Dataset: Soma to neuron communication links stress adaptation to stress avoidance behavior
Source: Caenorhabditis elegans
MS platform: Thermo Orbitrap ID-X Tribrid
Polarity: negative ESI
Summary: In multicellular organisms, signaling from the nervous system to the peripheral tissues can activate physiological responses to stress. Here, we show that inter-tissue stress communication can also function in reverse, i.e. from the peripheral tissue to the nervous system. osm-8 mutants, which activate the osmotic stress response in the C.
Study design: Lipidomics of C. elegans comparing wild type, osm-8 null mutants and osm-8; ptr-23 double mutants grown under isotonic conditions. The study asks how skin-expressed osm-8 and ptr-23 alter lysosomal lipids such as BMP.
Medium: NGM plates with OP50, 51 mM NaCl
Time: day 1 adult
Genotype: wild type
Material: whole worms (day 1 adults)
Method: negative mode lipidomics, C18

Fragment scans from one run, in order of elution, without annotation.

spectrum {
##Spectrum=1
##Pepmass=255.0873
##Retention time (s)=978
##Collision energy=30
255.123 (12); 255.163 (11)
255.198 (97); 255.233 (999)
255.259 (16)
}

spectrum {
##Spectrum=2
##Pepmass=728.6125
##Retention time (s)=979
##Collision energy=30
78.959 (252); 81.066 (128)
140.012 (999); 173.900 (58)
267.233 (132); 269.250 (486)
279.233 (568); 281.249 (694)
295.265 (218); 464.319 (81)
466.330 (154); 723.128 (66)
}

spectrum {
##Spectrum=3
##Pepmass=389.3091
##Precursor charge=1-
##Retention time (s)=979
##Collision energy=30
59.014 (999); 87.009 (38)
139.135 (27); 373.721 (31)
}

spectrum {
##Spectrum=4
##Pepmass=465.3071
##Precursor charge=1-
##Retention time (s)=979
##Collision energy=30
53.192 (144); 59.014 (999)
68.448 (131); 120.617 (147)
203.412 (114); 210.397 (130)
381.468 (133); 405.288 (279)
}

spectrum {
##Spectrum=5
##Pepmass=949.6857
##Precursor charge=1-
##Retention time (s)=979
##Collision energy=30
105.994 (32); 173.057 (34)
427.860 (38); 804.873 (35)
949.686 (999)
}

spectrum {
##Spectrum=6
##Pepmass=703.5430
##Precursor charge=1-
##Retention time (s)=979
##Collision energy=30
147.025 (157); 241.217 (832)
242.222 (645); 243.225 (207)
255.233 (302); 256.238 (297)
269.249 (999); 270.252 (390)
462.796 (133); 538.793 (145)
}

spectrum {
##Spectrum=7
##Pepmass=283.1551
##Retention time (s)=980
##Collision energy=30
282.251 (6); 283.157 (8)
283.179 (6); 283.195 (14)
283.264 (999)
}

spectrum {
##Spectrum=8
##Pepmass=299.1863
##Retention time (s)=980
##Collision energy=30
59.014 (981); 87.008 (515)
105.880 (286); 217.004 (331)
299.190 (999)
}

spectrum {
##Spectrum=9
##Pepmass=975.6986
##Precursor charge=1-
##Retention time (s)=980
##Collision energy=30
141.017 (999); 168.043 (178)
289.345 (63); 479.735 (66)
748.589 (93); 770.576 (148)
819.659 (404)
}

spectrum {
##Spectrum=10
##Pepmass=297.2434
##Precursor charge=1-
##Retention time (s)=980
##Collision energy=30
179.915 (35); 297.243 (999)
}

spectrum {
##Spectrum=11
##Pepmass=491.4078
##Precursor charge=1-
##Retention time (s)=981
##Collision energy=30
59.014 (141); 61.988 (38)
97.066 (34); 157.167 (29)
162.931 (29); 409.405 (999)
410.413 (67); 491.407 (215)
}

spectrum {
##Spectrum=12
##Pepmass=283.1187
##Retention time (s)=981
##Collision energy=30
57.035 (999); 283.119 (855)
}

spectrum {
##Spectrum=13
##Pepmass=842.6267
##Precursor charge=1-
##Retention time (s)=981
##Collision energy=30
255.233 (25); 281.249 (999)
282.253 (47); 464.314 (26)
728.560 (151); 729.560 (35)
798.602 (60); 842.636 (117)
}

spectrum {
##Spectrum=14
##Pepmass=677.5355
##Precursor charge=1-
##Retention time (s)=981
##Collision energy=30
92.425 (938); 109.068 (933)
161.863 (933); 642.438 (999)
}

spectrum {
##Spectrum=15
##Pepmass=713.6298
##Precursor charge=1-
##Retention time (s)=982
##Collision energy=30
121.030 (127); 244.151 (120)
267.233 (999); 464.316 (167)
}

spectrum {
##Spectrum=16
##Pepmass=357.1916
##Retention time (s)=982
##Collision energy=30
59.014 (999); 87.008 (520)
113.061 (351); 143.071 (417)
178.045 (331); 179.852 (319)
}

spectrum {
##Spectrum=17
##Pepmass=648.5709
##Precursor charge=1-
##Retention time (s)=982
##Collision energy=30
183.711 (972); 578.191 (999)
638.529 (875)
}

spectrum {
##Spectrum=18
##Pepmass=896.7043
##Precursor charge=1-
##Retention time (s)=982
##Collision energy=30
128.125 (120); 168.027 (168)
168.042 (649); 258.872 (115)
475.330 (128); 820.670 (208)
821.659 (306); 822.669 (999)
}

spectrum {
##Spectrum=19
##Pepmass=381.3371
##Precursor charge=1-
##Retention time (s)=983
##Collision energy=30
52.230 (184); 59.014 (211)
59.507 (169); 67.201 (161)
82.512 (165); 114.404 (180)
155.740 (170); 342.339 (174)
381.334 (999)
}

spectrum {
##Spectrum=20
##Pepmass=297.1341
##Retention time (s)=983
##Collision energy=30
196.868 (999)
}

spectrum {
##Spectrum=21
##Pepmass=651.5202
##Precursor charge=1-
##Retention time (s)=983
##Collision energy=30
90.970 (882); 91.624 (795)
106.819 (999); 234.250 (866)
}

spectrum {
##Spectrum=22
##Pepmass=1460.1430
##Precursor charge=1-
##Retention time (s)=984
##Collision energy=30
267.233 (849); 268.236 (72)
281.249 (999); 282.252 (37)
292.750 (26); 293.252 (31)
296.127 (26); 357.660 (27)
393.983 (32); 448.323 (49)
460.324 (31); 466.330 (97)
467.519 (25); 478.332 (83)
486.714 (29); 515.907 (30)
716.559 (436); 717.574 (44)
742.574 (490); 743.583 (63)
1170.762 (33)
}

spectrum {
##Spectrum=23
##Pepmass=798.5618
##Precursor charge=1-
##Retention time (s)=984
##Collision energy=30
267.233 (999); 268.236 (53)
281.249 (135); 448.320 (45)
466.330 (78); 716.561 (278)
717.565 (43)
}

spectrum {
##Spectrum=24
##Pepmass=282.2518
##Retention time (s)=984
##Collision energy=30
72.833 (64); 104.209 (67)
282.252 (999)
}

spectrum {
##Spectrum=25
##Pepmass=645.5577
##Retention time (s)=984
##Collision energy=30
110.932 (860); 220.242 (877)
442.126 (999); 468.333 (800)
}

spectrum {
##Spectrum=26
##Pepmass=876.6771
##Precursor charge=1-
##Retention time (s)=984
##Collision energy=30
151.827 (916); 404.723 (999)
512.780 (999); 545.570 (980)
}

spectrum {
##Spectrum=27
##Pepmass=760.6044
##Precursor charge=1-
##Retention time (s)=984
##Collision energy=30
140.012 (769); 189.889 (45)
267.235 (74); 281.249 (202)
282.252 (156); 283.262 (48)
296.271 (83); 346.853 (44)
760.605 (999)
}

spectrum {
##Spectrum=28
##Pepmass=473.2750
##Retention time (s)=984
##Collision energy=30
59.014 (999); 143.071 (458)
235.977 (309)
}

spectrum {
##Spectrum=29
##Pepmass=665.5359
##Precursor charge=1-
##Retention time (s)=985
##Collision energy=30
80.744 (616); 86.805 (742)
111.753 (706); 147.747 (710)
191.424 (599); 399.433 (640)
605.574 (999)
}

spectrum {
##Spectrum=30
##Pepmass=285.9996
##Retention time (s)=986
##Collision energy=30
59.014 (999); 121.030 (192)
173.820 (187)
}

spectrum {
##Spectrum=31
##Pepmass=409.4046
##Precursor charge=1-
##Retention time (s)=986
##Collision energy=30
61.988 (5); 409.405 (999)
}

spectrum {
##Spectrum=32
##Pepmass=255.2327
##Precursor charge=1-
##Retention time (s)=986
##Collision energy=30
87.008 (6); 255.232 (999)
}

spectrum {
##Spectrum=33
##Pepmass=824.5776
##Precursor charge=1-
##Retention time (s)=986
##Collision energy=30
276.105 (25); 279.234 (65)
281.209 (41); 281.249 (999)
282.251 (67); 293.249 (135)
305.247 (38); 335.981 (22)
453.786 (23); 460.320 (44)
478.330 (101); 721.456 (24)
742.576 (401); 743.583 (31)
}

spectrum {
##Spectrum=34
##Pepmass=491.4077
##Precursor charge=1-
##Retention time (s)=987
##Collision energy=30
59.014 (999); 61.989 (337)
149.040 (215); 409.406 (611)
}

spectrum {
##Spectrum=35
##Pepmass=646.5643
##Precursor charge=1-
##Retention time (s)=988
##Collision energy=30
171.278 (875); 180.711 (999)
185.082 (933); 234.713 (946)
630.715 (915)
}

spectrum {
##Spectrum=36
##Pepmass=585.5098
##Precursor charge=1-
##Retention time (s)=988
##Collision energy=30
92.124 (899); 103.040 (920)
171.869 (889); 201.967 (999)
}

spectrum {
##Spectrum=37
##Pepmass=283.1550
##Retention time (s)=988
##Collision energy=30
239.167 (706); 283.156 (999)
}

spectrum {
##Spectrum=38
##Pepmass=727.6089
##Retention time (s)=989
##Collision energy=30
255.233 (23); 279.233 (70)
281.208 (31); 281.249 (999)
295.266 (46); 446.303 (27)
464.316 (90)
}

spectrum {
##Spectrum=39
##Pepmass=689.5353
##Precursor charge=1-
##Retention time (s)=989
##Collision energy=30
86.647 (987); 141.334 (999)
}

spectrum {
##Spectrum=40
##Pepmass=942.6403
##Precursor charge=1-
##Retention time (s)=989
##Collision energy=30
141.017 (999); 237.283 (198)
315.283 (177); 535.565 (200)
568.849 (216); 857.810 (197)
}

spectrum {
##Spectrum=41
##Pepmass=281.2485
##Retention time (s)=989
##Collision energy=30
213.110 (15); 281.249 (999)
}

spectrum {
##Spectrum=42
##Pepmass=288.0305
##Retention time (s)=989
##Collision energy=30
59.014 (999); 185.964 (46)
203.973 (97); 227.973 (145)
228.981 (31)
}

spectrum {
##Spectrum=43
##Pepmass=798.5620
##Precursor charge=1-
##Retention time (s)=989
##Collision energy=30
89.025 (56); 94.878 (49)
218.821 (50); 267.233 (999)
281.251 (62); 466.333 (77)
618.575 (68); 636.578 (54)
716.559 (313)
}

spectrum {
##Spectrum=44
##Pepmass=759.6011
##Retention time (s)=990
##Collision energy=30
100.934 (20); 140.012 (110)
148.954 (34); 168.043 (213)
196.039 (43); 269.251 (42)
270.253 (43); 281.191 (24)
281.248 (999); 282.252 (688)
283.262 (153); 284.267 (93)
295.264 (382); 296.268 (304)
297.280 (322); 298.283 (236)
309.280 (139); 310.283 (95)
494.331 (36); 495.332 (40)
}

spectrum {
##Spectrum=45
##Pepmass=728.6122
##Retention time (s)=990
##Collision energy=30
281.249 (999); 282.252 (69)
446.305 (41); 464.315 (83)
}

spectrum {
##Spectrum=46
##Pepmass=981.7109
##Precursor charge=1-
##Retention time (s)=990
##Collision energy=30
154.028 (42); 326.183 (53)
576.039 (56); 857.539 (51)
981.714 (999)
}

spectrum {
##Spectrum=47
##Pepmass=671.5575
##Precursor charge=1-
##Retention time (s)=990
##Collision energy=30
253.219 (118); 254.222 (75)
325.318 (61); 326.315 (62)
368.353 (138); 369.359 (139)
380.352 (87); 381.358 (94)
513.177 (48); 575.562 (71)
593.584 (49); 610.569 (192)
611.579 (999); 625.443 (45)
}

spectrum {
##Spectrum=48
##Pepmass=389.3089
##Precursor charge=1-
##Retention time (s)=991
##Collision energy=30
55.437 (26); 56.717 (30)
58.352 (33); 59.014 (999)
62.143 (29); 195.587 (28)
208.696 (29)
}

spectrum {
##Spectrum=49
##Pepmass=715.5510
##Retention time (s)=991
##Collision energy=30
158.084 (30); 267.233 (999)
377.125 (37); 454.484 (31)
466.332 (96)
}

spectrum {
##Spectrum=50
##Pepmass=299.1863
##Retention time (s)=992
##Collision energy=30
59.014 (999); 87.009 (339)
102.089 (340); 299.190 (803)
}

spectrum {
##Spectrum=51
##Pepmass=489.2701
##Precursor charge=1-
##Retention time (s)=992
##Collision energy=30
59.014 (999); 119.098 (459)
269.948 (434); 364.138 (430)
489.277 (753)
}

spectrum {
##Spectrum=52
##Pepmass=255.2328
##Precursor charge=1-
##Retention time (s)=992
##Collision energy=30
87.009 (6); 255.233 (999)
}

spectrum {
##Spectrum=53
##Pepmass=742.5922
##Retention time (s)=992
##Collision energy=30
279.233 (999); 280.236 (66)
281.248 (432); 282.252 (25)
293.249 (27); 462.334 (45)
478.330 (33); 480.346 (100)
}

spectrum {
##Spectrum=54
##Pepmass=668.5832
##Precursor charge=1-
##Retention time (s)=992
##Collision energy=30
253.217 (70); 324.332 (22)
325.311 (62); 366.337 (27)
367.341 (29); 368.353 (128)
380.353 (113); 562.551 (36)
574.555 (39); 578.552 (23)
592.565 (33); 608.565 (28)
609.566 (96); 610.572 (999)
611.578 (81)
}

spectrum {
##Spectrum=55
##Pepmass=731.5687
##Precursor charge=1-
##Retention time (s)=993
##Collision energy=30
121.029 (96); 140.012 (31)
269.250 (34); 281.249 (680)
282.252 (999); 283.255 (727)
284.258 (195); 447.310 (33)
448.306 (44); 449.313 (29)
465.319 (69); 466.319 (82)
467.323 (60); 609.565 (64)
731.570 (262)
}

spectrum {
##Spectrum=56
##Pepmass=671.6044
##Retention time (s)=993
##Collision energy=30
253.216 (74); 254.221 (52)
325.317 (50); 326.316 (48)
366.336 (24); 367.341 (33)
368.353 (92); 369.356 (130)
380.353 (69); 381.357 (118)
563.552 (26); 575.563 (60)
579.551 (28); 593.570 (38)
609.562 (53); 610.569 (128)
611.577 (999); 612.583 (72)
}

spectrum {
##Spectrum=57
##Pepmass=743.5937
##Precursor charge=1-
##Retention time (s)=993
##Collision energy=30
279.193 (25); 279.233 (999)
280.236 (759); 281.249 (468)
282.252 (311); 293.250 (34)
294.253 (26); 462.335 (31)
463.340 (37); 478.333 (43)
479.335 (35); 480.347 (76)
481.352 (100)
}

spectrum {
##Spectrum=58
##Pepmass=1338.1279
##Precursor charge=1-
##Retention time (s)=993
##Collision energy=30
281.249 (999); 282.252 (288)
446.305 (37); 464.315 (74)
465.319 (37); 728.560 (271)
729.563 (247)
}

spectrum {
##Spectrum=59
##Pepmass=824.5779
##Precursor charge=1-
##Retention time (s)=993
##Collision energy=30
171.104 (171); 215.054 (151)
215.092 (999); 279.233 (578)
281.250 (377); 482.709 (122)
485.562 (131); 497.148 (131)
608.566 (140); 742.579 (202)
}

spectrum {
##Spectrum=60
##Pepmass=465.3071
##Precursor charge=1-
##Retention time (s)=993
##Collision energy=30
52.890 (230); 59.014 (999)
73.518 (203); 109.978 (231)
118.803 (180); 384.083 (202)
}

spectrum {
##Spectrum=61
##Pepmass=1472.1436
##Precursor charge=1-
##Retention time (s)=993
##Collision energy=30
279.233 (303); 280.238 (88)
281.249 (999); 282.252 (250)
464.312 (70); 465.323 (52)
495.550 (43); 728.551 (183)
729.564 (134); 742.578 (105)
743.581 (101)
}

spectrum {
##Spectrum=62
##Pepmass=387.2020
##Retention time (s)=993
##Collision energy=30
59.014 (999); 329.361 (235)
387.199 (608)
}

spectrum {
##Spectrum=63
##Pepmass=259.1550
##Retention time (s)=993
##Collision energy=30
59.014 (653); 87.009 (999)
101.024 (317); 259.153 (668)
}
